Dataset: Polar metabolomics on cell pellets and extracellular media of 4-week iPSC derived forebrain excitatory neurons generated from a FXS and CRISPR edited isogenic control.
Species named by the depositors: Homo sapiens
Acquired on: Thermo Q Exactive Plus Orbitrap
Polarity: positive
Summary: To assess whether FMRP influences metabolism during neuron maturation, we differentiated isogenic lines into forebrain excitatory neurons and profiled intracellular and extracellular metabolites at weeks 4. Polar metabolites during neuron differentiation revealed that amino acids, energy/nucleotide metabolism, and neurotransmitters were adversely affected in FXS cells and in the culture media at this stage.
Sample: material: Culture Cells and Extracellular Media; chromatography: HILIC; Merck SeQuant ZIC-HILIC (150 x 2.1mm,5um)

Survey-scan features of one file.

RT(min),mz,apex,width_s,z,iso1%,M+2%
11.73,147.113,7.8e5,9,-,-,-
11.75,139.018,6.5e5,7,-,-,-
11.80,130.159,1.7e6,19,-,-,-
11.80,147.113,8.9e5,17,-,-,-
11.83,74.097,1.2e7,13,-,-,-
11.83,144.982,6.9e5,7,-,-,-
11.85,139.018,6.4e5,6,-,-,-
11.90,87.092,1.1e6,61,-,-,-
11.92,144.982,6.8e5,17,-,-,-
12.00,128.954,1.1e6,86,-,-,-
12.02,139.018,6.7e5,13,-,-,-
12.09,130.159,1.6e6,25,-,-,-
12.12,123.041,1.5e6,60,-,-,-
12.19,139.123,1.0e6,42,-,-,-
12.21,87.092,1.2e6,13,-,-,-
12.24,131.118,1.5e6,43,-,-,-
12.24,100.113,1.2e6,10,-,-,-
12.26,74.097,1.2e7,20,-,-,-
12.31,251.160,5.8e6,22,1,11,1
12.31,87.092,1.1e6,10,-,-,-
12.36,115.123,1.7e6,125,-,-,-
12.38,84.081,3.5e6,6,-,-,-
12.38,100.113,1.2e6,12,-,-,-
12.41,130.086,1.2e7,6,-,-,-
12.41,144.982,6.8e5,23,-,-,-
12.43,88.076,6.1e6,13,-,-,-
12.46,87.092,1.2e6,6,-,-,-
12.48,156.077,3.7e6,55,-,-,-
12.53,130.086,2.5e7,16,1,6,-
12.53,212.095,1.3e7,35,1,7,5
12.53,171.149,3.8e6,207,-,-,-
12.53,358.200,2.2e6,17,1,13,5
12.53,169.095,8.1e5,17,-,-,-
12.53,368.221,7.6e5,19,-,-,-
12.55,147.113,4.4e7,19,1,0,-
12.55,74.097,1.2e7,19,-,-,-
12.55,88.076,6.0e6,10,-,-,-
12.55,148.116,3.2e6,17,1,4,-
12.55,191.077,1.6e6,25,1,7,-
12.55,191.103,1.3e6,19,1,10,-
12.58,84.081,9.5e6,19,1,6,-
12.60,129.102,1.6e6,25,1,7,-
12.62,250.051,7.2e5,26,-,-,-
12.65,234.077,1.0e6,28,1,9,6
12.67,74.097,1.2e7,10,-,-,-
12.67,132.102,2.4e6,84,-,-,-
12.70,139.123,1.0e6,16,-,-,-
12.72,113.108,5.3e6,135,-,-,-
12.72,87.092,1.2e6,19,-,-,-
12.74,100.113,1.2e6,10,-,-,-
12.82,74.097,1.3e7,10,1,5,-
12.82,113.108,5.2e6,43,-,-,-
12.82,115.123,1.7e6,19,-,-,-
12.84,88.076,6.1e6,23,-,-,-
12.84,114.092,1.3e6,33,-,-,-
12.87,116.071,4.2e6,77,-,-,-
12.87,139.123,1.0e6,16,-,-,-
12.91,74.097,1.1e7,9,-,-,-
13.01,175.113,6.5e5,25,-,-,-
13.06,175.119,9.6e7,26,1,7,-
13.06,386.207,1.6e6,23,1,16,5
13.06,219.109,1.1e6,19,1,8,-
13.06,219.083,9.0e5,28,1,8,-
13.06,130.098,8.5e5,29,1,7,-
13.08,197.101,2.1e6,23,1,8,-
13.08,176.116,1.4e6,26,1,7,3
13.08,158.093,9.0e5,25,-,-,-
13.08,349.230,6.1e5,16,1,13,-
13.11,181.139,2.0e6,26,-,-,-
13.11,70.066,6.2e5,17,-,-,-
13.16,100.113,1.1e6,22,-,-,-
13.16,112.087,8.0e5,16,-,-,-
13.18,74.097,1.2e7,13,-,-,-
13.20,114.092,1.3e6,16,-,-,-
13.30,123.041,1.5e6,41,-,-,-
13.35,123.056,2.2e6,106,-,-,-
13.40,123.041,1.5e6,13,-,-,-
13.40,86.097,1.0e6,7,-,-,-
13.40,139.123,8.9e5,6,-,-,-
13.45,123.055,2.3e6,6,-,-,-
13.45,115.123,1.6e6,7,-,-,-
13.45,130.159,1.6e6,9,-,-,-
13.45,112.087,8.4e5,15,-,-,-
13.47,74.097,1.3e7,15,-,-,-
13.47,88.076,6.3e6,25,-,-,-
13.57,130.159,1.6e6,10,-,-,-
13.66,114.092,1.3e6,36,-,-,-
13.66,75.100,6.3e5,38,-,-,-
13.71,88.076,6.1e6,4,-,-,-
13.74,123.041,1.6e6,19,-,-,-
13.74,128.954,1.4e6,38,-,-,-
13.76,130.159,1.7e6,25,-,-,-
13.78,86.097,1.1e6,19,-,-,-
13.81,74.097,1.2e7,25,-,-,-
13.91,88.076,6.1e6,7,-,-,-
13.98,88.076,6.5e6,15,-,-,-
14.03,72.081,3.7e6,31,-,-,-
14.03,144.982,6.1e5,33,-,-,-
14.05,113.108,5.4e6,171,-,-,-
14.05,116.071,4.7e6,135,-,-,-
14.05,123.056,2.4e6,35,-,-,-
14.05,114.092,1.4e6,22,-,-,-
14.05,139.123,1.1e6,107,-,-,-
14.08,115.123,1.7e6,51,-,-,-
14.15,88.076,6.5e6,32,-,-,-
14.15,171.149,4.2e6,129,-,-,-
14.15,72.081,3.8e6,46,-,-,-
14.15,130.159,1.7e6,43,-,-,-
14.15,86.097,1.2e6,30,-,-,-
14.24,74.097,1.0e7,6,-,-,-
14.27,123.041,1.9e6,36,-,-,-
14.29,74.097,1.3e7,26,-,-,-
14.36,114.092,1.4e6,29,-,-,-
14.39,86.097,1.3e6,17,-,-,-
14.46,123.056,2.5e6,26,-,-,-
14.56,132.102,2.4e6,54,-,-,-
14.56,139.018,7.6e5,200,-,-,-
14.63,132.102,2.2e6,17,-,-,-
14.68,74.097,9.9e6,14,-,-,-
14.80,72.081,3.5e6,7,-,-,-
14.94,74.097,9.6e6,9,-,-,-
14.94,72.081,3.7e6,10,-,-,-
14.99,74.097,1.1e7,10,-,-,-
15.02,132.102,2.3e6,87,-,-,-
15.06,88.076,5.8e6,12,-,-,-
15.11,130.159,1.5e6,33,-,-,-
15.11,89.108,8.2e5,109,-,-,-
15.14,74.097,1.2e7,9,-,-,-
15.16,114.092,1.4e6,48,-,-,-
15.23,74.097,1.1e7,6,-,-,-
15.33,72.082,4.0e6,12,-,-,-
15.50,72.081,4.4e6,13,-,-,-
15.50,130.159,1.5e6,16,-,-,-
15.50,114.092,1.5e6,13,-,-,-
15.62,88.076,6.2e6,25,-,-,-
15.72,114.092,1.5e6,7,-,-,-
15.77,130.159,1.6e6,12,-,-,-
15.84,72.081,5.0e6,17,-,-,-
15.84,123.056,2.9e6,83,-,-,-
15.84,114.092,1.5e6,13,-,-,-
15.93,74.097,1.3e7,9,-,-,-
15.93,88.076,6.6e6,15,-,-,-
15.96,130.159,1.6e6,13,-,-,-
16.08,88.076,6.3e6,7,-,-,-
16.13,72.082,5.4e6,9,-,-,-
16.18,72.081,6.0e6,10,-,-,-
16.20,74.097,1.3e7,4,-,-,-
16.30,144.928,6.1e5,120,-,-,-
16.35,88.076,7.0e6,19,-,-,-
16.35,123.056,3.1e6,25,-,-,-
16.37,72.081,6.5e6,9,-,-,-
